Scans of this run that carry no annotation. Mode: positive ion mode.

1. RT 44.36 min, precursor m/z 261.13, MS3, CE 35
233.080:100

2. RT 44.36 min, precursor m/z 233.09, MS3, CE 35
85.963:36 120.021:100

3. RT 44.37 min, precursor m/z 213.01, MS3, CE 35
185.038:100

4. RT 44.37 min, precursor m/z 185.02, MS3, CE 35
71.996:29 85.974:100 99.789:5 156.785:22

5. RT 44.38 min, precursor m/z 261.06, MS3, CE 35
233.136:100

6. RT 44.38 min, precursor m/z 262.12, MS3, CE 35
233.375:15 234.098:100

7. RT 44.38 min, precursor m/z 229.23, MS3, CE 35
67.925:2 69.882:100 70.693:2 132.123:4 183.075:84 211.042:25

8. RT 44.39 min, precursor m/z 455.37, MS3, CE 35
163.103:3 170.090:9 170.994:10 183.133:17 199.102:23 227.089:89 229.216:78 268.150:6 324.056:14 342.105:100 409.281:10 427.125:41 437.116:14

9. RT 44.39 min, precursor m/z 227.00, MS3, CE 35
199.058:100

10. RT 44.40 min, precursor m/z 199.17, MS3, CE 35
85.907:100 170.893:6

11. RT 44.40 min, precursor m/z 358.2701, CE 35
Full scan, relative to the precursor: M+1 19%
199.045:13 227.100:100 340.197:2

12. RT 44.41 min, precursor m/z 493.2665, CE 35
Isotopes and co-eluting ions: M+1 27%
219.211:3 229.109:11 265.192:100 331.137:30 358.092:7 376.230:90 475.164:31

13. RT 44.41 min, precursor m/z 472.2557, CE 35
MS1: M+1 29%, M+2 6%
229.148:100 286.271:4 302.264:4 341.264:16 426.321:10 427.338:7 454.243:21 455.265:32

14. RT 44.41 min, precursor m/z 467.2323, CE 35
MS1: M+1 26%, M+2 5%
207.030:9 233.141:29 234.203:23 261.050:100 262.170:79 318.145:16 319.145:19 354.169:7 355.141:10 373.262:3 374.188:3 422.271:5 449.273:7 450.323:18

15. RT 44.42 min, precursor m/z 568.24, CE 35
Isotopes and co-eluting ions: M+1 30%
205.049:4 207.082:15 234.998:44 270.182:4 298.161:3 316.157:59 334.134:59 336.133:2 346.158:3 364.113:100 522.303:4 549.739:9 550.355:26 553.386:2 558.762:3

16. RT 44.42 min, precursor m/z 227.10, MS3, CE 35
199.134:100

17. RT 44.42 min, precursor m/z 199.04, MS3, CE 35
68.831:2 85.986:100 114.088:5 170.054:3 171.326:3 182.299:3

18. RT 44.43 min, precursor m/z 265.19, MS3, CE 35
118.038:3 119.937:100 219.146:48 247.102:17 248.112:3

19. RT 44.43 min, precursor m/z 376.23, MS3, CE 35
201.091:6 229.047:42 331.040:100

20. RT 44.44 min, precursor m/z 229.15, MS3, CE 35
67.987:3 69.932:100 132.017:6 183.220:64 211.138:13

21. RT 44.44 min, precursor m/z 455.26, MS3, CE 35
146.118:2 155.069:2 171.102:9 183.058:14 199.122:24 227.137:54 229.189:84 268.164:7 311.469:4 324.142:42 342.152:100 367.403:9 370.441:7 385.451:5 409.197:18 410.464:5 427.007:65 436.514:7 437.393:18

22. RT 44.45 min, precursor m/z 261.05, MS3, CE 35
233.066:100

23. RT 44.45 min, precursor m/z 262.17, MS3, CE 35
233.029:5 234.207:100

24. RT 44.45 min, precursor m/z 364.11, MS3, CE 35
207.089:29 217.066:4 235.091:100 336.031:7 346.176:16

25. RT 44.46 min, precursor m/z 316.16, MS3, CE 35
130.054:69 188.185:11 199.002:2 205.065:43 255.318:6 270.188:74 280.171:43 298.183:100

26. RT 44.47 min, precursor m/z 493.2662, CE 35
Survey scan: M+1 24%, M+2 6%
219.129:2 229.099:12 265.127:100 331.223:25 358.149:7 376.182:98 475.243:38

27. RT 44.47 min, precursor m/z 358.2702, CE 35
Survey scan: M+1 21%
199.138:13 227.081:100 340.131:3

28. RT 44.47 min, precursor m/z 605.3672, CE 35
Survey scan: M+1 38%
211.051:8 213.112:13 228.142:33 231.083:5 267.158:5 276.171:33 277.117:21 294.121:59 312.129:17 327.225:6 329.237:6 341.321:5 393.187:99 412.137:7 439.680:7 440.283:100 489.204:5 559.335:6 570.298:8 586.605:8 587.418:34 588.341:16

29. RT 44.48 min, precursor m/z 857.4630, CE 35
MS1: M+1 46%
358.306:2 411.097:5 482.171:23 496.234:5 500.139:6 506.225:8 524.321:19 550.172:4 567.354:3 568.436:3 577.388:6 585.415:8 595.357:52 612.710:6 613.369:100 644.557:3 645.464:3 657.580:3 740.142:3 839.414:7

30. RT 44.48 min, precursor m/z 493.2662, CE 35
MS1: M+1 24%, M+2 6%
201.124:3 229.034:9 230.074:5 265.112:68 266.209:75 331.050:13 332.056:32 359.228:4 376.078:27 377.117:100 448.095:3 476.287:56

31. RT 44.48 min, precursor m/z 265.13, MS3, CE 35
117.941:3 120.044:100 219.060:42 247.145:19 248.146:2

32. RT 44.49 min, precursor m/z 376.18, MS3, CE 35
201.112:7 228.976:52 331.049:100

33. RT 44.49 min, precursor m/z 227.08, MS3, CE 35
199.046:100

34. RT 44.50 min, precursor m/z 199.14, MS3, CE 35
85.988:100 114.078:2

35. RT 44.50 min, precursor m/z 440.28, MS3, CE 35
185.077:9 195.891:3 213.033:100 228.104:46 256.256:2 267.161:27 294.036:5 312.061:63 313.033:5 323.396:2 327.311:20 341.285:26 355.146:2 395.077:17 412.346:44 422.487:22 423.343:12

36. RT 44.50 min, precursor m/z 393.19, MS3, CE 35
194.098:5 211.047:31 228.044:100 376.285:10

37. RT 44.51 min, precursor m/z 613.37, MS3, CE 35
278.931:4 296.175:2 428.427:8 429.089:3 448.169:3 453.344:6 464.273:5 478.009:2 480.005:2 481.969:36 500.276:16 506.446:8 524.275:32 567.201:7 568.611:2 585.521:11 595.308:100 600.290:5

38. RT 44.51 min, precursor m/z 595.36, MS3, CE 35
279.007:6 285.507:17 294.215:6 384.287:5 458.605:7 464.627:10 466.406:8 478.352:29 482.158:100 506.405:50 549.097:7 559.787:6 577.514:69

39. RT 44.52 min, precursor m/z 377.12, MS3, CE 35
201.185:5 229.034:28 230.097:26 331.243:17 332.190:100

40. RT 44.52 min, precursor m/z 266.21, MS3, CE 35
119.998:71 121.080:100 219.154:9 220.141:93 248.081:32 249.323:15 258.834:4

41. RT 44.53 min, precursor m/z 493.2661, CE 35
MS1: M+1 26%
201.151:2 219.169:3 229.083:9 265.231:99 331.083:30 358.094:5 376.087:100 475.257:34

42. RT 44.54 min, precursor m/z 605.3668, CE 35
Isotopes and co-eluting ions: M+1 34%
211.122:5 213.009:20 228.044:29 267.211:5 276.174:29 277.193:17 279.192:4 294.125:51 312.106:19 327.218:6 329.203:6 341.245:6 376.298:7 393.169:87 412.250:8 422.448:5 423.213:6 440.291:100 570.393:6 586.642:6 587.384:30 588.308:17

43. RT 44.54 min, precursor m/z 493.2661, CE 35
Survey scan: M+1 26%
229.127:4 230.116:7 265.149:81 266.226:77 267.144:2 268.300:2 331.182:8 332.173:36 359.174:7 376.351:50 377.171:100 448.209:3 450.191:2 475.698:18 476.318:53 484.903:3

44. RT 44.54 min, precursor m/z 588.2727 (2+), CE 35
247.123:6 465.386:8 485.144:5 503.354:13 508.900:10 513.859:8 522.818:100 523.423:18 531.959:17 550.447:14 564.822:6 565.536:45 570.525:10 574.518:57 579.443:40 777.505:7 929.498:47 930.502:13 949.370:7 1044.548:39 1045.578:16 1062.601:8

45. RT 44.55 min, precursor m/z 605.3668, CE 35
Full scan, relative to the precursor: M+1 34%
211.079:6 213.000:20 228.132:30 229.165:4 276.160:30 277.174:24 294.127:50 295.105:7 312.138:16 341.261:5 376.271:6 393.220:73 394.218:14 412.268:7 423.360:5 440.215:100 441.331:19 559.501:4 570.106:7 587.336:25 588.262:21 589.297:5

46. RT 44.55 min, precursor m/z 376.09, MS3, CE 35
120.052:2 201.100:7 229.028:42 331.058:100

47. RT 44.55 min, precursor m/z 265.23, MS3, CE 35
117.951:2 119.951:100 219.159:45 246.947:23 248.056:6

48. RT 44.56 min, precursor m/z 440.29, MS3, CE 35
185.048:19 196.368:3 213.094:100 224.066:6 228.141:58 267.085:8 312.078:77 313.027:8 324.137:3 327.334:18 328.901:2 341.289:59 355.268:4 369.264:6 395.386:9 412.236:56 422.275:28 423.172:18

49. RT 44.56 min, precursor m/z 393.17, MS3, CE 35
194.126:3 211.090:21 228.096:100 294.162:3 376.270:8

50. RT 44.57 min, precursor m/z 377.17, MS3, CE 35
200.966:6 202.188:7 228.914:24 230.070:26 331.415:18 332.086:100

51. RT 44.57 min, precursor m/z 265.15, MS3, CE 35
117.813:2 120.025:100 150.638:3 219.121:65 247.103:13 248.003:9

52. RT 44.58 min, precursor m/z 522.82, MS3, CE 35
229.202:7 242.341:4 247.211:3 399.057:4 411.780:12 430.866:7 437.695:8 443.892:5 457.893:4 465.424:34 466.674:33 472.265:3 484.745:29 485.429:13 486.759:5 499.599:7 501.012:4 504.653:7 508.896:100 512.833:6 513.994:37 514.786:9

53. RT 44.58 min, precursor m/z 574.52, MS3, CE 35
201.140:3 223.896:3 298.112:3 315.108:5 354.494:3 399.292:3 438.915:4 485.631:5 489.364:4 491.357:8 500.326:24 508.787:17 509.435:17 517.776:4 527.720:6 531.926:14 534.313:3 541.237:7 551.531:7 557.185:10 565.771:100 566.491:15

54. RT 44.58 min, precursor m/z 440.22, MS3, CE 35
127.135:5 185.084:18 196.143:2 199.319:3 213.093:81 228.104:98 267.229:14 277.053:4 294.428:8 296.126:2 312.109:100 323.587:10 327.123:24 329.274:4 341.276:59 369.347:7 394.471:3 395.183:14 412.381:27 422.267:39 423.223:21

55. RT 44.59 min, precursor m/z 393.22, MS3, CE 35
193.805:4 211.060:23 228.032:100 294.102:4 375.337:4 376.317:5

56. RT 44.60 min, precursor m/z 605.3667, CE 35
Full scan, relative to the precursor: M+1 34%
210.823:6 213.072:18 228.106:42 267.245:5 276.149:41 277.186:24 294.075:57 312.104:14 393.233:85 412.492:5 423.198:7 439.722:9 440.340:100 458.856:5 473.395:6 488.355:6 489.308:5 559.432:5 570.385:9 586.613:7 587.399:30 588.379:18

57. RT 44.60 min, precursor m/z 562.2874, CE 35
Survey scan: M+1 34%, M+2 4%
169.029:4 300.174:100 360.061:4 403.230:2 413.175:7 431.230:31 447.176:4 526.266:8 544.266:47

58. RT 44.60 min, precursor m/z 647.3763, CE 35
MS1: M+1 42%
199.013:4 267.169:3 346.221:4 364.203:100 463.309:11 464.305:3 482.324:3 629.298:12

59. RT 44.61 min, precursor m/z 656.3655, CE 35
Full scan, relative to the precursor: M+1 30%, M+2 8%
213.101:3 235.060:4 263.057:15 279.220:6 295.151:4 317.232:6 331.206:2 362.197:49 376.175:11 394.178:9 410.340:3 430.299:6 447.356:37 475.175:100 539.201:3 540.300:9 541.294:3 610.250:3 637.409:3 638.342:17

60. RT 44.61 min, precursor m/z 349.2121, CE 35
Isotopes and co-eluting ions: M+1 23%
156.069:100 303.235:4 331.195:5

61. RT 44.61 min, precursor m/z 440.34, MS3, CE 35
184.970:10 211.152:2 213.106:100 228.145:56 242.204:5 267.134:9 277.065:9 294.283:9 297.004:3 299.201:2 312.168:47 323.479:7 324.234:3 327.170:19 341.232:32 369.185:4 394.961:13 412.239:40 422.406:19 423.430:8

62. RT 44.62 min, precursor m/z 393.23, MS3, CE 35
211.104:16 228.104:100 375.332:8 376.228:10

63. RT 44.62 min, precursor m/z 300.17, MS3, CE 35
141.030:17 169.044:100 203.107:7 282.164:12

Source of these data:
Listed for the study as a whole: food metagenome, blank sample
Mass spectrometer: LTQ-FT (Thermo Fisher Scientific)
This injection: food: Natto; organism: food metagenome
Study: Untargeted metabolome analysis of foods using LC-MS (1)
